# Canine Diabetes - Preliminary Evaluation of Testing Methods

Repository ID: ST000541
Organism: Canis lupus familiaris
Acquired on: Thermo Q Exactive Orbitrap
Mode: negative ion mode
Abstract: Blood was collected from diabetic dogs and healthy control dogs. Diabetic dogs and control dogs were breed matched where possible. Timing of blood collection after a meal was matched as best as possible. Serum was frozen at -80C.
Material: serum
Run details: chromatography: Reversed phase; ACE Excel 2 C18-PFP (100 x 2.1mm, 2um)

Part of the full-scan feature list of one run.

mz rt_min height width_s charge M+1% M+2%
206.9962 4.00 1.9e5 13 - - -
189.2566 4.00 1.9e5 3 - - -
612.9379 4.00 1.1e5 11 - - -
88.8990 4.00 1.1e5 2 - - -
406.9235 4.00 4.6e5 18 - - -
402.9576 4.00 2.9e5 12 1 15 -
324.9868 4.00 1.5e5 13 - - -
512.9388 4.00 1.4e5 14 - - -
191.9851 4.01 3.9e5 14 - - -
606.9197 4.01 1.1e5 10 - - -
188.7186 4.01 1.6e5 2 - - -
89.0753 4.01 1.1e5 2 - - -
238.9870 4.01 1.1e5 13 - - -
96.9598 4.01 6.0e5 20 - - -
92.0066 4.01 1.8e5 39 - - -
123.0089 4.02 1.9e5 16 - - -
80.9644 4.02 1.2e5 3 - - -
155.0187 4.02 9.8e4 9 - - -
96.9693 4.03 3.6e5 1 - - -
412.9408 4.03 1.5e5 21 - - -
332.9004 4.03 1.1e5 15 - - -
334.9205 4.04 1.5e5 198 - - -
154.0261 4.04 9.7e4 5 - - -
160.8421 4.04 3.9e5 20 - - -
162.8390 4.04 3.6e5 20 - - -
246.9447 4.04 2.8e5 19 - - -
164.8357 4.04 1.3e5 19 - - -
318.9440 4.04 4.9e5 17 - - -
324.9619 4.04 1.2e5 19 - - -
96.9692 4.05 3.7e5 1 - - -
220.9761 4.05 1.9e5 13 - - -
189.2579 4.06 2.5e5 2 - - -
89.0753 4.06 1.8e5 1 - - -
202.9651 4.07 3.8e5 16 - - -
188.7194 4.07 1.6e5 1 - - -
80.9643 4.07 1.2e5 1 - - -
88.9014 4.07 1.1e5 1 - - -
96.9692 4.07 3.5e5 1 - - -
257.8190 4.07 1.9e5 8 - - -
96.9693 4.08 3.8e5 1 - - -
